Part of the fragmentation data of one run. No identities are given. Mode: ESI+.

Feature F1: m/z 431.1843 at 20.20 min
431.185=100 | 396.294=32 | 395.290=30 | 413.302=17 | 91.045=16 | 298.214=14 | 379.292=14 | 107.072=13 | 377.281=12 | 97.064=11 | 289.204=11 | 416.175=11 | 429.241=11 | 389.206=11 | 358.204=10 | 174.100=10 | 293.089=10 | 359.232=9

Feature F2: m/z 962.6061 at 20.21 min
962.598=100 | 692.446=7 | 935.585=6 | 359.273=6 | 936.632=6 | 285.999=6 | 472.479=5 | 486.269=5 | 854.726=5 | 938.603=5 | 307.140=5 | 539.279=5 | 506.104=5 | 638.187=5 | 849.522=5 | 608.427=5 | 684.215=5 | 480.348=4

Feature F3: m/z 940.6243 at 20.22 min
270.182=100 | 417.244=100 | 299.214=75 | 522.364=73 | 374.237=72 | 375.250=71 | 418.257=64 | 366.277=63 | 113.081=61 | 298.202=60 | 446.269=58 | 411.280=52 | 445.264=52 | 455.310=52 | 531.330=52 | 389.240=50 | 714.438=50 | 454.300=47

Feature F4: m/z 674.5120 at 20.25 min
657.476=100 | 658.486=70 | 349.261=37 | 117.089=34 | 465.336=28 | 291.205=28 | 381.246=16 | 371.238=13 | 335.206=12 | 584.266=12 | 359.257=12 | 537.493=12 | 382.252=11 | 115.072=11 | 93.070=11 | 407.295=11 | 428.172=10 | 575.374=10

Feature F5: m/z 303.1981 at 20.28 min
287.214=100 | 285.189=40 | 109.092=23 | 286.194=21 | 95.081=19 | 162.905=16 | 107.087=15 | 270.151=14 | 112.034=13 | 116.046=12 | 91.048=12 | 258.116=11 | 105.063=10 | 272.092=9 | 133.040=8 | 269.238=8 | 102.914=7 | 113.118=6

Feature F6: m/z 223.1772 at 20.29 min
107.082=100 | 91.048=83 | 105.047=49 | 95.047=48 | 153.998=48 | 117.050=46 | 151.099=39 | 133.109=33 | 93.064=32 | 116.053=32 | 149.027=29 | 190.833=15 | 119.139=12

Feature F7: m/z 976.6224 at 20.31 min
976.621=100 | 949.619=9 | 950.645=5 | 470.165=5 | 836.532=4 | 647.047=4 | 555.412=3 | 469.442=3 | 639.192=3 | 557.290=3 | 618.287=3 | 626.242=3 | 489.289=3 | 580.383=3 | 878.211=3 | 369.239=3 | 413.340=3 | 541.291=3

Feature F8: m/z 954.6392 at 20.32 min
284.199=100 | 375.238=90 | 126.093=87 | 285.199=83 | 954.638=82 | 432.267=78 | 298.204=78 | 412.307=58 | 431.272=58 | 446.284=58 | 537.384=58 | 334.140=55 | 398.285=52 | 445.267=49 | 355.225=44 | 374.246=43 | 531.370=42 | 332.186=40

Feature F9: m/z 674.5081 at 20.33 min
674.503=100 | 657.472=42 | 291.217=30 | 117.090=19 | 407.300=17 | 334.141=16 | 425.189=15 | 658.473=11 | 349.253=11 | 292.214=11 | 350.258=7 | 425.314=7 | 333.131=6 | 130.033=6 | 335.153=5 | 175.128=5 | 367.271=4 | 115.073=4

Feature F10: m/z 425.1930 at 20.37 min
334.141=100 | 243.087=26 | 172.086=24 | 91.054=18 | 335.146=13 | 333.134=12 | 145.074=11 | 105.066=10 | 284.112=7 | 336.149=7 | 200.080=6 | 130.064=6 | 109.057=6 | 216.076=5 | 333.712=4 | 409.273=4 | 190.081=4 | 309.155=4

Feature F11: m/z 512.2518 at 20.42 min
325.217=100 | 510.341=52 | 343.218=33 | 339.286=30 | 101.055=28 | 105.068=26 | 91.046=24 | 107.081=24 | 375.202=24 | 359.202=23 | 119.087=18 | 482.309=18 | 483.279=17 | 459.237=17 | 259.102=16 | 361.203=16 | 474.269=16 | 495.312=16

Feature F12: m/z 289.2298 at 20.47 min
233.172=100 | 106.078=61 | 131.075=52 | 274.114=52 | 133.101=50 | 120.069=44 | 109.095=43 | 286.283=43 | 99.026=40 | 121.081=39 | 273.224=36 | 270.036=35 | 135.051=33 | 107.085=32 | 154.134=31 | 176.160=21 | 107.027=14 | 271.769=13

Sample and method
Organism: Bacteria (unidentified marine isolate)
Acquired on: micrOTOF-Q II
This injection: medium: A1 liquid medium; material: bacterial culture extract; insecticidal activity class: C; method: C18 reverse phase, ESI positive, micrOTOF-Q II; extract: ethyl acetate
Dataset: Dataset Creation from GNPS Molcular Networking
